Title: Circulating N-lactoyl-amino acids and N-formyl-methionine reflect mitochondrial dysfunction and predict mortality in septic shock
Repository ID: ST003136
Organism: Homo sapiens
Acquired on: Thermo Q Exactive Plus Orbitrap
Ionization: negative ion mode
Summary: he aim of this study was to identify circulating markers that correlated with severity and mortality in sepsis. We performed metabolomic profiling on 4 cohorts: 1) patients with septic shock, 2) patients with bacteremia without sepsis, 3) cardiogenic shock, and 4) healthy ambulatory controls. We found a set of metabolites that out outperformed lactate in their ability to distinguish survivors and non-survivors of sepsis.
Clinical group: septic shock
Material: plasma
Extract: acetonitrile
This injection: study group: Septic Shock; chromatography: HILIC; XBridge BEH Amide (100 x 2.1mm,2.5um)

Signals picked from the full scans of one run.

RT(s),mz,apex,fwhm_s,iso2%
87,246.008,1.5e8,5,4
87,197.155,1.1e7,5,-
87,477.028,1.1e7,3,-
87,461.033,9.4e6,3,6
87,297.244,5.2e6,5,3
87,246.992,3.9e6,5,-
87,166.051,3.8e6,5,-
87,309.970,2.7e6,5,-
88,230.013,5.8e8,7,4
88,101.061,3.1e6,7,-
88,243.992,2.8e6,7,-
90,195.139,2.7e6,7,-
91,260.024,7.3e7,8,4
91,181.992,3.8e7,7,4
91,189.017,1.2e7,7,-
91,421.224,7.3e6,6,-
91,171.139,6.5e6,6,-
91,188.002,6.2e6,9,4
91,840.576,4.1e6,6,-
91,271.228,2.5e6,8,-
92,150.056,3.8e7,7,1
92,380.081,1.7e7,6,3
92,293.176,7.1e6,7,-
92,192.981,3.7e6,7,5
92,157.087,3.1e6,7,-
93,169.123,1.0e7,6,-
93,816.577,5.9e6,7,-
93,84.951,4.5e6,3,-
93,291.996,4.4e6,7,9
93,212.039,2.6e6,6,-
94,217.048,3.9e7,6,-
94,82.954,2.8e7,5,-
94,215.033,1.5e7,6,-
94,157.123,5.6e6,5,-
95,84.951,1.2e7,3,-
95,227.998,1.1e7,9,-
95,213.150,3.1e6,6,-
95,148.041,3.0e6,6,-
96,233.043,4.2e7,5,-
96,82.954,3.9e7,6,-
96,165.092,1.4e7,5,-
96,143.108,1.1e7,5,-
96,273.959,5.2e6,3,36
96,187.134,2.8e6,5,-
96,167.108,2.6e6,6,-
96,151.040,2.1e6,6,-
96,107.050,1.7e6,6,-
98,272.054,1.6e7,5,-
98,182.046,1.6e7,5,-
98,84.951,1.4e7,6,-
98,356.016,6.1e6,5,-
98,358.013,2.0e6,3,-
99,101.061,2.4e6,60,-
100,129.056,8.2e7,15,1
100,246.039,3.3e7,6,1
100,247.083,4.9e6,15,-
100,177.041,4.2e6,12,-
100,330.000,2.0e6,5,-
101,309.034,4.7e6,6,-
102,254.623,4.1e6,6,-
102,580.363,3.3e6,5,-
102,582.378,2.6e6,6,6
103,516.157,4.1e7,6,3
103,330.092,5.9e6,6,3
103,233.039,5.6e6,5,5
103,578.347,2.5e6,6,-
103,472.166,2.0e6,6,-
103,537.331,1.9e6,6,5
105,554.347,1.1e7,6,5
106,87.009,3.9e6,5,-
109,129.031,4.5e6,9,2
109,263.023,3.1e6,13,4
111,216.034,8.6e6,11,5
111,87.009,5.9e6,9,-
111,90.019,3.2e6,11,-
111,114.020,2.2e6,9,-
111,203.997,2.0e6,11,5
113,382.097,3.8e6,14,4
113,222.992,2.1e6,11,4
114,205.044,1.5e7,14,4
116,254.982,9.7e6,8,4
116,599.099,6.0e6,9,8
118,115.040,2.2e7,14,1
119,155.002,1.9e6,16,4
120,117.019,4.2e6,5,-
121,299.046,4.3e7,20,4
122,489.058,1.8e7,18,3
122,255.056,1.1e7,19,4
125,379.016,8.1e6,18,-
127,117.019,9.4e6,14,1
128,189.004,1.8e7,18,1
128,89.025,6.3e6,11,-
128,165.056,5.6e6,19,-
128,161.009,4.7e6,18,-
129,78.919,1.9e6,7,-
130,89.025,6.4e6,13,-
130,72.993,4.8e6,14,-
130,100.004,2.1e6,15,-
130,114.986,2.1e6,16,5
130,80.917,2.1e6,13,-
133,254.623,1.7e6,29,-
134,151.051,4.2e6,12,1
134,211.073,2.3e6,12,-
135,482.069,1.8e6,34,37
136,554.347,3.4e6,25,-
136,107.051,1.8e6,15,-
138,101.025,4.7e6,15,-
140,267.124,1.0e7,21,1
140,131.071,8.3e6,23,-
144,174.056,2.0e6,17,-
151,113.025,3.6e6,19,-
152,75.009,7.0e6,4,-
153,165.042,1.9e7,10,-
153,204.067,3.4e6,25,-
153,115.040,3.1e6,12,-
154,87.009,4.7e6,4,-
154,212.012,2.4e6,12,36
154,236.093,2.3e6,11,-
154,206.082,2.1e6,11,-
154,94.981,1.9e6,11,-
156,192.067,8.6e6,12,-
156,90.019,8.2e6,4,-
156,75.009,8.1e6,8,-
156,268.029,4.9e6,11,4
156,170.082,4.5e6,11,-
156,208.062,4.1e6,12,-
156,226.055,2.0e6,10,6
156,469.172,2.0e6,13,-
156,127.999,1.9e6,14,-
156,232.029,1.7e6,10,-
156,296.096,1.7e6,13,-
157,488.126,3.0e7,10,3
157,368.081,2.1e7,11,2
157,330.092,6.4e6,11,4
157,331.177,6.0e6,11,3
157,245.035,5.3e6,18,5
157,233.039,4.6e6,11,5
157,103.004,4.0e6,10,-
157,448.307,2.4e6,11,5
157,218.031,2.4e6,14,-
158,90.019,2.6e7,4,-
158,197.068,4.6e6,23,-
158,149.028,2.4e6,7,5
158,228.034,1.8e6,17,-
159,87.009,4.8e7,14,1
162,90.019,2.4e7,19,-
164,194.046,3.5e6,13,-
165,226.997,8.5e6,13,35
165,269.151,5.3e6,28,-
165,221.067,3.1e6,17,-
170,118.059,2.6e6,15,-
172,99.009,3.1e6,33,-
173,87.009,2.7e7,12,-
173,370.078,4.1e6,20,3
173,243.078,3.8e6,29,-
175,117.056,4.5e7,24,1
176,134.061,5.7e6,29,-
177,357.110,2.2e6,15,3
178,151.061,2.3e6,11,-
178,133.051,1.7e6,13,-
186,383.047,7.0e6,15,4
186,135.031,4.5e6,5,-
186,141.017,3.5e6,32,-
192,135.031,6.2e6,8,-
192,94.925,1.8e6,5,-
192,243.062,1.8e6,12,-
193,134.895,2.7e6,6,-
194,142.999,1.2e7,13,-
194,208.986,1.1e7,9,34
194,177.023,7.0e6,28,4
194,85.030,4.5e6,16,-
196,178.051,2.1e8,29,-
196,112.052,1.7e8,10,-
196,191.020,6.8e7,28,2
196,279.039,1.6e7,8,32
196,214.028,8.3e6,9,34
196,173.009,6.1e6,14,-
196,238.049,1.7e6,7,32
197,129.019,5.0e7,27,1
197,188.035,3.6e6,9,-
197,134.895,2.8e6,13,-
197,111.009,2.6e6,12,-
198,226.997,6.7e7,14,33
198,334.118,9.4e6,8,31
198,89.025,9.2e6,5,-
198,226.013,2.2e6,16,32
199,148.028,1.7e7,6,35
199,99.009,5.1e6,15,-
199,222.077,2.8e6,9,-
199,257.151,2.7e6,9,-
200,117.019,1.2e7,9,-
200,193.062,9.5e6,8,-
200,221.030,8.8e6,10,2
200,94.925,4.3e6,18,-
200,71.014,3.1e6,12,-
200,198.060,2.9e6,8,-
201,181.051,8.2e7,9,1
201,121.030,7.8e6,9,-
201,92.928,6.4e6,25,-
201,217.027,3.8e6,9,35
